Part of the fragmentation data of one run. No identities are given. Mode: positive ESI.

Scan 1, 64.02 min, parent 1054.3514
281.1604 (24), 355.1230 (32), 403.3263 (34), 429.1814 (29), 503.2026 (27), 824.9158 (12), 967.3073 (22), 976.4229 (24), 977.4130 (100), 994.0513 (25), 994.8344 (17), 1036.0402 (37), 1037.0546 (47), 1037.8580 (13)

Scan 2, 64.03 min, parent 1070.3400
251.0768 (6), 266.9959 (20), 281.1280 (38), 325.0583 (10), 341.0168 (72), 355.1701 (52), 371.1308 (62), 429.2325 (45), 445.1610 (100), 503.1923 (18), 519.2250 (17), 760.8538 (6), 996.0344 (7), 1052.7445 (15)

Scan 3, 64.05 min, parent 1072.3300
267.0122 (52), 281.0249 (42), 341.0446 (34), 355.1046 (65), 356.0397 (30), 357.0533 (53), 371.1214 (100), 372.0799 (40), 373.0915 (61), 430.1220 (28), 431.1410 (47), 445.1888 (83), 446.2508 (53), 447.1151 (78)

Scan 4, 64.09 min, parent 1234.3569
325.2570 (18), 355.2128 (15), 429.2680 (21), 611.2725 (16), 771.2664 (20), 790.0430 (14), 841.0635 (18), 871.7742 (14), 876.5110 (19), 901.7861 (25), 1175.3467 (45), 1186.3826 (100), 1200.0215 (35), 1205.1910 (35)

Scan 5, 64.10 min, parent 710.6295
409.3828 (4), 410.3364 (7), 411.3660 (5), 437.3714 (6), 438.3469 (11), 439.4333 (11), 549.5715 (5), 576.5411 (5), 577.5972 (19), 647.4487 (4), 664.6448 (14), 665.4863 (100), 692.5480 (5), 693.6049 (9)

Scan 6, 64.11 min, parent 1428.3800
338.2114 (40), 401.1358 (60), 563.1791 (55), 577.5143 (60), 653.3430 (43), 711.2086 (57), 851.5955 (38), 1214.2151 (38), 1255.4816 (32), 1286.4073 (43), 1296.3009 (32), 1369.1995 (100), 1393.6583 (35), 1412.2429 (49)

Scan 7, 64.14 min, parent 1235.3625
342.0952 (11), 355.2760 (19), 355.9796 (22), 357.1246 (17), 429.2314 (40), 431.2379 (42), 446.2059 (24), 505.1067 (14), 982.2721 (8), 1128.4098 (12), 1187.6372 (27), 1188.3795 (100), 1202.5695 (30), 1219.2758 (18)

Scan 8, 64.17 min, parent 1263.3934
281.2077 (35), 341.0441 (37), 355.1962 (29), 356.0557 (52), 416.0743 (13), 429.1497 (60), 430.0927 (41), 503.1316 (27), 504.1451 (30), 577.2491 (16), 935.4147 (14), 1170.3196 (14), 1186.1552 (100), 1200.5154 (47)

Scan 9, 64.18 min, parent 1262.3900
281.1867 (12), 295.0370 (7), 341.1037 (41), 355.1880 (66), 369.2002 (9), 429.1066 (100), 503.2628 (42), 518.9803 (13), 751.0179 (7), 1004.1769 (8), 1170.1831 (9), 1183.5394 (7), 1185.2782 (31), 1199.3507 (29)

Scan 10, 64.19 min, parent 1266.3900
355.1161 (80), 356.0174 (26), 357.1228 (98), 429.1271 (24), 430.2405 (64), 431.1252 (52), 446.2699 (26), 504.0432 (30), 505.1184 (28), 597.2670 (23), 1189.2345 (100), 1203.2708 (41), 1231.0380 (21), 1249.1539 (23)

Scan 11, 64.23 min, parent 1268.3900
341.9992 (39), 355.1706 (49), 356.0920 (59), 358.1597 (70), 429.0899 (38), 430.2632 (40), 431.2123 (100), 432.1440 (39), 507.2032 (39), 1012.1570 (45), 1189.0795 (48), 1191.2589 (81), 1205.4381 (71), 1210.2382 (38)

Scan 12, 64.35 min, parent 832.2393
149.0452 (33), 167.0557 (7), 221.0848 (40), 225.0434 (20), 239.0954 (19), 281.0518 (35), 285.0103 (27), 299.0625 (46), 341.0187 (16), 344.9772 (10), 355.0707 (100), 359.0295 (26), 400.9860 (9), 415.0376 (22)

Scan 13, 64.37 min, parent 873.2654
184.0414 (36), 578.6011 (16), 599.6141 (74), 687.5603 (21), 731.6007 (24), 732.6882 (39), 754.4012 (17), 813.1006 (63), 813.7211 (100), 814.6979 (86), 829.9551 (20), 830.6925 (27), 854.9633 (39), 855.9263 (43)

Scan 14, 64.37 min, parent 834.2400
149.0452 (58), 221.0848 (58), 225.0434 (28), 239.0955 (27), 281.0518 (42), 285.0103 (32), 299.0625 (56), 300.0635 (19), 301.0595 (22), 355.0707 (100), 356.0713 (49), 357.0684 (71), 359.0293 (24), 417.0360 (18)

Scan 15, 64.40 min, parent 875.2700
557.9935 (4), 600.5919 (3), 601.7781 (5), 733.7351 (97), 734.7512 (32), 814.7367 (3), 815.8500 (4), 829.9703 (4), 831.6274 (100), 832.6469 (43), 833.2783 (6), 839.6196 (3), 855.6949 (4), 857.7443 (12)

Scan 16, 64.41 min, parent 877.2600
184.0824 (12), 356.0718 (13), 371.1235 (25), 372.0884 (10), 446.2458 (10), 595.6210 (10), 735.7296 (98), 736.7323 (100), 790.7506 (23), 800.6520 (9), 813.9065 (23), 817.7765 (24), 833.6573 (75), 859.7091 (37)

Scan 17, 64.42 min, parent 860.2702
355.0845 (72), 429.0356 (15), 503.1991 (21), 577.0232 (17), 653.6868 (15), 674.6023 (43), 675.5731 (60), 772.5601 (43), 773.6228 (29), 800.6384 (46), 801.6643 (100), 841.8739 (58), 842.9508 (18), 843.7937 (20)

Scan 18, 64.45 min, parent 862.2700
325.0304 (11), 355.0768 (19), 355.9729 (11), 485.5753 (9), 563.2943 (11), 616.6967 (19), 677.5759 (16), 721.6113 (13), 775.4580 (9), 802.6156 (100), 803.7550 (94), 816.6486 (10), 843.6382 (14), 845.0417 (18)

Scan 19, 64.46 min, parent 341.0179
109.1254 (7), 123.0687 (11), 137.0680 (10), 151.0589 (9), 249.2175 (9), 267.1981 (43), 277.1611 (7), 281.2912 (16), 285.2816 (45), 299.2682 (6), 322.2173 (6), 323.3807 (14), 324.9861 (100), 326.0068 (36)

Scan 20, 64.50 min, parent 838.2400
146.9821 (37), 149.0451 (48), 151.0419 (31), 184.0735 (49), 221.0844 (36), 223.0812 (39), 283.0485 (34), 301.0591 (40), 356.0708 (31), 357.0681 (80), 358.0689 (59), 359.0654 (54), 654.6134 (100), 778.6058 (36)

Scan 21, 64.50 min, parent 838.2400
282.9802 (17), 354.9934 (18), 356.0335 (26), 357.0167 (70), 358.0182 (54), 359.0212 (56), 360.0134 (14), 361.0534 (10), 433.1069 (10), 506.2002 (9), 507.0797 (12), 653.5967 (19), 778.6399 (100), 779.6047 (77)

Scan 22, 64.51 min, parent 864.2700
356.0619 (7), 357.1403 (7), 564.4775 (8), 576.3127 (6), 592.6470 (7), 678.4946 (8), 679.7383 (12), 681.6649 (17), 776.6909 (5), 804.6666 (32), 805.6680 (100), 807.4988 (7), 845.7749 (6), 846.8395 (11)

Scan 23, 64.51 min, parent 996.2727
237.0395 (100), 237.8751 (4), 311.0746 (19), 341.0153 (7), 355.0825 (14), 371.0918 (12), 385.0806 (5), 429.1285 (11), 445.1293 (8), 459.1563 (6), 503.1370 (9), 533.2356 (7), 607.2689 (8), 681.2914 (7)

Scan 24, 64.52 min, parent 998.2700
115.1511 (1), 117.8773 (2), 155.9138 (2), 180.8174 (2), 223.0638 (8), 224.0627 (3), 225.0462 (1), 237.0793 (100), 238.0800 (22), 239.0761 (15), 281.0524 (1), 299.0605 (2), 311.0977 (3), 940.2662 (2)

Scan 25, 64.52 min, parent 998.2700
237.0309 (100), 237.9761 (23), 239.0068 (26), 266.9911 (6), 311.0432 (13), 312.1684 (7), 355.0453 (11), 371.1502 (9), 385.1465 (5), 429.1040 (8), 609.2383 (6), 683.1497 (6), 835.7872 (7), 980.1152 (5)

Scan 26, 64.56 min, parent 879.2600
523.3552 (10), 597.5093 (42), 599.6931 (17), 737.6511 (69), 738.6299 (100), 739.3120 (8), 791.7054 (10), 795.7902 (9), 797.8199 (14), 802.5436 (10), 815.8564 (19), 819.6190 (10), 860.7236 (16), 861.7222 (46)

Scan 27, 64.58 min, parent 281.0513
251.0024 (1), 265.0202 (13), 266.9995 (3), 281.0517 (100)

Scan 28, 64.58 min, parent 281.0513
139.1538 (4), 141.0709 (5), 151.1086 (5), 153.0511 (6), 167.0801 (6), 197.2417 (5), 199.1242 (6), 207.0779 (8), 221.1905 (15), 223.1273 (12), 235.1738 (12), 239.1943 (7), 245.2124 (36), 263.1987 (100)

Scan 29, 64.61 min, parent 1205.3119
266.9588 (43), 341.0263 (49), 371.1729 (100), 373.0703 (32), 445.0624 (60), 446.0514 (60), 447.2534 (71), 576.2529 (42), 671.8760 (41), 838.6107 (34), 918.8062 (43), 965.3800 (37), 1086.4729 (53), 1187.7303 (30)

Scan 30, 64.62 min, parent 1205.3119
281.0685 (52), 324.9669 (32), 341.0861 (45), 355.0603 (85), 356.2349 (50), 371.1187 (46), 372.0580 (100), 429.1377 (59), 430.2883 (35), 445.1824 (40), 504.1247 (38), 799.1561 (32), 1132.9722 (33), 1187.2308 (80)

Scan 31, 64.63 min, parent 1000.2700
107.0134 (3), 123.1528 (3), 223.0639 (5), 237.0793 (100), 238.0796 (31), 239.0762 (38), 240.0788 (5), 325.8097 (3), 348.8814 (3), 436.8402 (3), 499.8264 (3), 833.2722 (3), 947.2738 (4), 995.0323 (3)

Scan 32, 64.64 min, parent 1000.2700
237.0111 (100), 237.9963 (54), 239.0651 (66), 240.0858 (16), 311.0940 (9), 343.0665 (9), 355.1102 (8), 357.1057 (16), 371.1418 (11), 372.2786 (14), 373.2132 (11), 837.7860 (9), 838.7643 (16), 982.0332 (17)

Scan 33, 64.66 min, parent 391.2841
113.0695 (33), 148.9330 (100), 166.9373 (20), 232.9631 (2), 251.0713 (1), 261.1372 (19), 279.0615 (98), 279.8537 (2), 289.1839 (2), 328.1385 (1), 331.2961 (1), 333.1343 (2), 373.2668 (8), 374.3281 (2)

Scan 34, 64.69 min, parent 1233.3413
291.1629 (45), 341.0540 (67), 355.0311 (81), 370.9984 (73), 445.1501 (77), 773.7557 (66), 788.2147 (52), 800.9464 (68), 960.4530 (44), 1073.2711 (100), 1126.6377 (60), 1173.1713 (52), 1203.2428 (85), 1216.4308 (61)

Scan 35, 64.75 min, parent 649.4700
347.1638 (2), 348.1967 (2), 385.2402 (2), 386.2711 (4), 387.2778 (2), 441.3558 (17), 442.3288 (42), 443.2846 (20), 480.2812 (1), 536.3915 (1), 591.4923 (1), 592.4794 (12), 593.4559 (11), 649.4675 (100)

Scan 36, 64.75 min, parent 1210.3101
187.0551 (56), 311.9297 (52), 374.9438 (48), 447.0486 (46), 467.3500 (52), 624.7081 (57), 649.4612 (98), 679.4969 (52), 811.9500 (51), 878.2427 (54), 1033.2734 (45), 1067.4926 (57), 1158.1030 (100), 1162.3759 (65)

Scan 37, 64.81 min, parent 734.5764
183.9737 (100), 407.2748 (23), 409.3293 (9), 435.3272 (52), 437.3642 (60), 461.4706 (4), 573.5387 (4), 593.6523 (3), 601.5349 (83), 629.5916 (47), 699.5924 (13), 716.7606 (2), 717.6255 (74), 718.2775 (4)

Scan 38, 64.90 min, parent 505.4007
220.9616 (10), 281.0116 (45), 282.0645 (27), 282.9866 (81), 416.9538 (43), 418.0005 (10), 444.8955 (13), 447.0262 (15), 459.3599 (9), 460.3069 (48), 487.4462 (100), 488.4458 (20), 489.1357 (16), 496.8785 (17)

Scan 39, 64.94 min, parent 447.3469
85.0983 (17), 99.0950 (15), 141.0967 (72), 148.9888 (6), 166.8815 (1), 289.1107 (100), 289.7133 (3), 307.1669 (31), 429.4202 (1), 431.1122 (5)

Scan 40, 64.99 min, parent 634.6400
252.2689 (12), 253.2723 (13), 254.2759 (3), 264.2692 (81), 265.2724 (100), 266.2757 (30), 268.3004 (10), 282.2797 (20), 283.2830 (25), 284.2859 (7), 369.3924 (4), 615.6268 (3), 616.6368 (9), 634.6440 (5)

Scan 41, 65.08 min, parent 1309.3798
341.0798 (12), 355.1376 (11), 371.2783 (6), 430.0443 (7), 431.1561 (5), 503.2189 (6), 504.3150 (14), 801.4221 (5), 1022.7401 (13), 1245.4094 (7), 1260.5614 (17), 1261.3608 (100), 1274.5011 (4), 1275.3041 (38)

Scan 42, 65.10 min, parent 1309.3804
341.1034 (11), 342.1431 (4), 355.1563 (12), 356.0771 (5), 429.1082 (37), 503.3011 (11), 504.1913 (5), 652.2279 (4), 864.8945 (3), 904.2743 (4), 1259.7805 (100), 1260.4978 (100), 1274.5332 (30), 1309.3630 (7)

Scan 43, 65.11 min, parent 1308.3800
326.9363 (5), 341.0702 (11), 355.1249 (23), 429.1572 (20), 445.1340 (6), 503.0545 (12), 577.1833 (6), 1021.3302 (4), 1243.2640 (12), 1257.1588 (8), 1258.4548 (21), 1259.3541 (100), 1273.3114 (19), 1276.2844 (10)

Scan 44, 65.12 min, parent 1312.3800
356.1453 (5), 357.0453 (11), 430.1395 (3), 431.1612 (4), 433.1005 (5), 506.1356 (5), 832.9652 (9), 1115.3094 (7), 1248.7789 (7), 1262.7362 (28), 1263.3561 (100), 1277.2307 (43), 1277.8789 (6), 1280.3082 (8)

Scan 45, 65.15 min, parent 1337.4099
281.1477 (37), 282.0109 (16), 295.1227 (14), 324.9946 (17), 327.0327 (15), 355.1469 (35), 357.1641 (14), 372.0167 (34), 429.2114 (64), 431.1313 (40), 503.4640 (21), 1051.3901 (17), 1261.4036 (100), 1275.6102 (38)

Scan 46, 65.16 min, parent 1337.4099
325.0134 (36), 341.0213 (24), 355.1569 (56), 356.2274 (25), 429.1070 (88), 430.0753 (29), 445.1118 (24), 501.7453 (28), 503.0584 (100), 504.2085 (70), 577.2367 (32), 978.1592 (22), 1260.2841 (20), 1274.3820 (82)

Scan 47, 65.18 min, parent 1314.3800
416.1669 (8), 419.0669 (10), 429.0901 (8), 431.0990 (14), 1044.9872 (10), 1264.1562 (7), 1265.4846 (100), 1279.4126 (35)

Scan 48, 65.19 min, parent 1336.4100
281.2116 (23), 324.9797 (11), 340.9687 (30), 355.1546 (100), 429.2130 (95), 445.2954 (19), 503.1803 (46), 1037.3545 (9), 1259.2626 (42), 1272.2122 (14), 1272.8263 (15), 1273.5997 (37), 1290.3180 (13), 1318.5059 (17)

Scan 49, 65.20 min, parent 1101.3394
149.0447 (2), 157.0163 (2), 163.0605 (5), 181.0709 (2), 221.0829 (2), 223.0633 (8), 225.0451 (3), 237.0793 (100), 238.0796 (24), 239.0764 (15), 311.0990 (7), 313.0940 (2), 355.0695 (2), 373.0681 (2)

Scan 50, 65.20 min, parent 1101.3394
149.0448 (3), 163.0602 (6), 167.0533 (2), 207.0706 (2), 221.0856 (1), 223.0639 (12), 224.0609 (2), 225.0434 (4), 237.0796 (100), 238.0802 (26), 281.0510 (2), 299.0640 (1), 311.0988 (4), 592.9519 (1)

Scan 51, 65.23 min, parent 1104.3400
149.0449 (4), 163.0606 (7), 206.2226 (2), 223.0624 (5), 225.0486 (2), 237.0794 (100), 238.0797 (32), 239.0762 (37), 240.0777 (5), 311.1022 (3), 439.2214 (2), 451.8761 (2), 790.1363 (2), 803.5973 (2)

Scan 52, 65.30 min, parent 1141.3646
323.1301 (22), 580.5144 (43), 664.2718 (30), 754.7097 (28), 840.8073 (28), 842.7756 (33), 912.0178 (26), 969.9990 (23), 1029.1168 (28), 1054.0625 (42), 1082.0809 (60), 1113.5425 (25), 1124.1681 (100), 1124.8822 (24)

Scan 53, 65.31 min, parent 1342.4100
341.0330 (60), 342.1347 (52), 342.9402 (61), 355.0808 (66), 429.2028 (100), 430.2441 (70), 431.1456 (70), 504.1967 (47), 505.1674 (95), 1264.4685 (48), 1265.4089 (75), 1278.6025 (48), 1279.3575 (79), 1325.3041 (57)

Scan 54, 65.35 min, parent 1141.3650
513.0847 (26), 521.6101 (20), 531.3358 (19), 796.7638 (16), 835.7561 (39), 856.7997 (24), 1009.0105 (18), 1024.3857 (28), 1041.1320 (17), 1080.0825 (18), 1081.0631 (62), 1083.1505 (32), 1123.0458 (65), 1124.0741 (100)

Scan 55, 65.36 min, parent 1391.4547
975.8459 (16), 1010.3041 (37), 1077.9895 (37), 1136.6946 (31), 1192.1641 (55), 1314.3457 (13), 1321.3783 (43), 1332.3538 (17), 1374.4204 (39), 1376.2068 (100)

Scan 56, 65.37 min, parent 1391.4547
385.3359 (28), 417.1994 (21), 715.7655 (49), 836.0226 (34), 844.6257 (25), 867.8904 (31), 927.6050 (35), 1029.9460 (32), 1095.4507 (30), 1173.9236 (33), 1229.8677 (28), 1329.9426 (33), 1373.5548 (55), 1375.3514 (100)

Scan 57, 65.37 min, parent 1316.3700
133.0240 (33), 149.9727 (36), 215.8750 (36), 282.9170 (35), 360.0136 (32), 411.6993 (38), 454.3911 (35), 492.9963 (32), 536.3908 (33), 597.6119 (34), 808.3373 (37), 1155.4625 (37), 1243.9441 (46), 1298.4479 (100)

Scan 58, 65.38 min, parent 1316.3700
1056.1163 (100), 1261.4999 (100)

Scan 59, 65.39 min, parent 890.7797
121.1015 (3), 125.0000 (6), 146.9820 (27), 166.8839 (3), 184.0733 (100), 207.9987 (5), 317.2091 (11), 609.4580 (4), 635.4589 (7), 637.4803 (7), 684.9813 (4), 685.6115 (11), 707.5936 (29), 831.5849 (4)

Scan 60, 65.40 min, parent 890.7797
563.5068 (17), 575.5411 (32), 589.5231 (45), 591.5463 (47), 603.6395 (16), 617.5461 (24), 618.6754 (18), 635.4801 (17), 707.6469 (20), 827.8147 (45), 831.6475 (100), 845.8705 (16), 873.0122 (20), 873.7819 (22)

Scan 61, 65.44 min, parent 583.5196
211.2538 (7), 267.2450 (78), 285.2939 (100), 327.2445 (60), 339.3041 (9), 351.3292 (9), 353.1742 (8), 520.2561 (9), 523.4409 (53), 525.5186 (9), 527.4862 (8), 538.5407 (16), 565.5785 (54), 566.3858 (32)

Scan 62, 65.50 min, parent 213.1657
93.0705 (4), 107.1297 (6), 119.0128 (6), 121.1017 (13), 131.0456 (4), 133.0699 (11), 143.0037 (20), 145.1151 (4), 157.0313 (100), 171.0608 (41), 177.1847 (10), 185.0818 (16), 195.0685 (35), 196.1423 (4)

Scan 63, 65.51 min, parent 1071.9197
237.0784 (31), 445.2722 (14), 811.8751 (13), 824.7745 (25), 865.5260 (15), 925.8658 (15), 986.7493 (14), 998.0184 (19), 1011.0013 (15), 1012.0652 (68), 1024.1041 (14), 1035.9404 (18), 1053.0016 (17), 1054.0437 (100)

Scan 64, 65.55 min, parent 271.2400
94.0952 (24), 175.1490 (25), 176.1683 (34), 177.1530 (25), 178.1575 (25), 179.1884 (22), 190.0899 (23), 191.1059 (25), 200.1091 (23), 201.1443 (25), 214.1239 (74), 215.1247 (100), 228.1305 (24), 229.1630 (29)

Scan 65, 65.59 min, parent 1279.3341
281.1836 (18), 341.0973 (40), 342.8136 (19), 355.0891 (100), 356.0869 (29), 357.1754 (21), 371.1296 (53), 372.1225 (17), 429.1375 (65), 430.0256 (19), 445.2141 (64), 446.1971 (19), 447.1907 (48), 505.2394 (20)

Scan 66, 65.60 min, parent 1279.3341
281.0468 (17), 325.0684 (22), 341.0645 (70), 342.3491 (16), 355.1036 (100), 356.2624 (41), 371.1890 (47), 372.2902 (50), 429.1804 (68), 430.1833 (41), 445.1328 (74), 446.1767 (27), 519.3599 (23), 965.2709 (17)

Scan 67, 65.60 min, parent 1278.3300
267.0020 (11), 281.1251 (25), 325.0444 (27), 326.9548 (6), 341.0380 (76), 355.0130 (100), 371.0674 (100), 429.1184 (80), 445.0930 (92), 503.1271 (38), 519.2558 (24), 521.1259 (5), 768.6909 (5), 1260.2717 (16)

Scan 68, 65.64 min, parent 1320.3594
539.7515 (37), 667.2510 (67), 710.5287 (38), 779.7019 (46), 838.7328 (43), 878.6237 (39), 938.9535 (34), 989.6526 (39), 1054.8079 (55), 1068.1560 (41), 1114.4513 (80), 1211.4344 (44), 1286.1331 (100), 1304.1705 (40)

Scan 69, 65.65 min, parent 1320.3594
648.0491 (10), 678.6752 (12), 757.7485 (17), 823.6875 (18), 825.9365 (20), 978.7581 (9), 1110.2582 (7), 1149.0098 (7), 1165.7091 (9), 1186.8773 (12), 1277.1033 (23), 1283.7919 (31), 1303.2202 (26), 1320.3727 (100)

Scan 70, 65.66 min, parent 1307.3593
325.1033 (45), 341.0130 (70), 355.1704 (100), 356.0429 (42), 371.1680 (76), 429.2421 (57), 430.2342 (37), 445.1385 (91), 1039.3014 (26), 1144.8850 (26), 1218.8953 (32), 1238.9852 (43), 1247.2242 (29), 1289.2484 (40)

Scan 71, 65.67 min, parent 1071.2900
237.0094 (100), 238.0280 (34), 281.1211 (7), 311.0706 (19), 312.0707 (11), 355.1288 (18), 356.0735 (9), 371.1026 (9), 372.0712 (7), 385.2462 (7), 429.1363 (8), 430.1974 (9), 445.1360 (8), 608.2789 (7)

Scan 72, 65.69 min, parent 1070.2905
237.0094 (100), 281.0138 (8), 311.0483 (20), 341.0077 (7), 355.0068 (20), 371.1107 (11), 429.0560 (12), 445.0925 (9), 459.1806 (7), 503.1159 (7), 533.1433 (7), 607.1274 (8), 681.2240 (7), 755.2760 (7)

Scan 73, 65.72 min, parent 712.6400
411.3805 (13), 412.3440 (33), 413.3265 (26), 437.3636 (20), 438.3766 (56), 439.3741 (53), 440.4138 (2), 551.5210 (4), 577.5248 (7), 578.5773 (33), 579.5557 (100), 580.4937 (2), 694.8019 (2), 695.6211 (18)

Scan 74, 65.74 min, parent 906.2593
149.0452 (50), 167.0557 (11), 221.0848 (60), 225.0434 (41), 239.0954 (30), 281.0518 (38), 285.0103 (34), 299.0625 (47), 341.0187 (54), 355.0708 (100), 359.0295 (85), 400.9855 (14), 415.0376 (19), 429.0898 (30)

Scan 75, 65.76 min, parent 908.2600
149.0451 (82), 221.0846 (79), 225.0432 (57), 239.0951 (41), 281.0515 (44), 285.0100 (37), 299.0621 (56), 341.0184 (54), 355.0704 (100), 356.0710 (48), 357.0684 (57), 359.0293 (88), 360.0298 (37), 361.0265 (49)

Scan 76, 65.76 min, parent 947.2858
351.3964 (36), 369.0097 (38), 579.6891 (28), 593.3876 (50), 657.7972 (41), 696.0409 (37), 707.5790 (36), 743.7360 (38), 792.6848 (33), 845.9604 (28), 859.6406 (39), 884.0669 (100), 884.8180 (38), 928.8757 (61)

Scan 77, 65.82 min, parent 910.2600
149.0450 (100), 221.0845 (74), 223.0808 (41), 225.0431 (67), 239.0952 (44), 281.0516 (42), 299.0618 (46), 343.0157 (52), 355.0704 (77), 356.0707 (62), 357.0682 (100), 359.0300 (72), 360.0297 (56), 361.0266 (96)

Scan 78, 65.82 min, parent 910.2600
341.0190 (14), 342.0063 (15), 342.9990 (24), 355.0467 (31), 356.0814 (29), 357.0582 (52), 358.0763 (16), 359.0491 (12), 429.1173 (39), 430.0993 (50), 431.1614 (100), 432.0970 (46), 433.0723 (40), 893.3296 (10)

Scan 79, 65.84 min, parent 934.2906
355.1241 (100), 395.3230 (22), 429.1623 (86), 587.4497 (38), 643.6650 (25), 802.0989 (26), 809.7592 (33), 870.9108 (20), 871.6835 (27), 889.1752 (97), 899.1105 (38), 903.6912 (26), 916.0884 (48), 917.5626 (34)

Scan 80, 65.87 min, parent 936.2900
273.9677 (19), 307.0466 (29), 482.8908 (29), 503.1577 (26), 581.6339 (25), 591.5388 (30), 611.5369 (31), 673.8718 (22), 683.5723 (52), 834.7751 (32), 877.0432 (100), 890.1102 (33), 900.7407 (28), 918.0052 (59)

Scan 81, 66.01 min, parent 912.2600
149.0451 (85), 221.0847 (72), 223.0810 (65), 225.0434 (49), 301.0600 (57), 343.0163 (51), 356.0709 (47), 357.0676 (100), 358.0684 (64), 359.0639 (64), 360.0296 (47), 361.0268 (98), 362.0269 (61), 363.0244 (54)

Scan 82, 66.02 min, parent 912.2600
343.0039 (31), 343.9977 (18), 355.0525 (22), 356.0863 (21), 357.0674 (55), 358.0477 (38), 359.0550 (32), 429.1102 (19), 430.0900 (35), 431.1045 (100), 432.0816 (88), 433.0755 (99), 434.1026 (35), 895.1206 (22)

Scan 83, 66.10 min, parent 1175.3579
149.0448 (3), 163.0608 (5), 164.9152 (1), 221.0820 (3), 223.0638 (8), 225.0493 (3), 237.0793 (100), 238.0798 (20), 239.0760 (13), 311.0990 (7), 312.1013 (2), 376.0494 (1), 631.5463 (2), 1157.7877 (3)

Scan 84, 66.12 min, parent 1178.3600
163.0605 (5), 207.0674 (2), 223.0635 (7), 225.0475 (3), 237.0792 (100), 238.0797 (39), 239.0757 (32), 240.0780 (5), 299.0627 (3), 311.0979 (5), 312.1025 (3), 608.5804 (2), 903.7086 (2), 1158.4369 (4)

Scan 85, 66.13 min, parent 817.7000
183.9771 (100), 184.9629 (20), 185.9763 (7), 676.6935 (1), 757.4902 (2), 758.5787 (1), 798.7460 (7), 799.6954 (20), 817.7094 (7)

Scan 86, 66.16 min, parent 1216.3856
387.2305 (44), 392.2032 (70), 782.6794 (78), 800.0645 (41), 808.2178 (70), 978.9629 (83), 1024.0734 (56), 1153.3102 (52), 1156.1047 (100), 1158.2576 (64), 1166.4977 (52), 1168.0647 (51), 1197.9985 (63), 1199.1083 (51)

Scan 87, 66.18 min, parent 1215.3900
621.2421 (21), 773.3080 (23), 787.7582 (36), 819.4685 (25), 830.5498 (21), 877.7948 (33), 930.6809 (27), 957.0068 (29), 958.3262 (28), 982.9896 (42), 1123.3499 (32), 1150.9647 (32), 1197.1366 (80), 1198.2094 (100)

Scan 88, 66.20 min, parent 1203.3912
429.2601 (10), 525.5573 (9), 571.5732 (14), 983.1005 (10), 1025.4169 (9), 1086.0752 (9), 1113.8280 (9), 1126.4138 (100), 1143.6788 (14), 1145.0587 (9), 1146.0110 (11), 1185.1516 (41), 1186.2177 (11), 1191.1661 (12)

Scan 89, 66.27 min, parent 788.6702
184.0153 (33), 489.4325 (17), 491.4577 (52), 493.4665 (11), 517.4484 (10), 571.4880 (6), 573.5367 (8), 599.5652 (42), 601.5792 (19), 603.5607 (5), 647.6708 (6), 753.6632 (10), 770.9430 (7), 771.6868 (100)

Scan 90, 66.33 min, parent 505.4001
221.0901 (13), 223.1481 (23), 281.1091 (86), 282.0075 (46), 283.0237 (100), 342.9810 (20), 417.1350 (60), 445.4694 (14), 447.2849 (32), 460.1787 (58), 487.4958 (82), 488.5273 (29), 489.2594 (26), 497.2766 (16)

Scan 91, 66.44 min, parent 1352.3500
281.1046 (27), 325.0582 (33), 341.0532 (69), 355.1146 (100), 371.1176 (56), 415.0496 (9), 429.0450 (84), 445.1650 (76), 503.1220 (25), 519.1836 (23), 991.9189 (9), 1293.7063 (14), 1334.3621 (8), 1352.3397 (21)

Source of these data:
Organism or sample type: Mus musculus
Instrument: LTQ Orbitrap Velos
Study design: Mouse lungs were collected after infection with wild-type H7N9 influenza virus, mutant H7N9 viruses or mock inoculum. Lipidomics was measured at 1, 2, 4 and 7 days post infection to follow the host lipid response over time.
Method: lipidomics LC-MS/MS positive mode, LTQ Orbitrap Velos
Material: lung
Time: 2 days
Data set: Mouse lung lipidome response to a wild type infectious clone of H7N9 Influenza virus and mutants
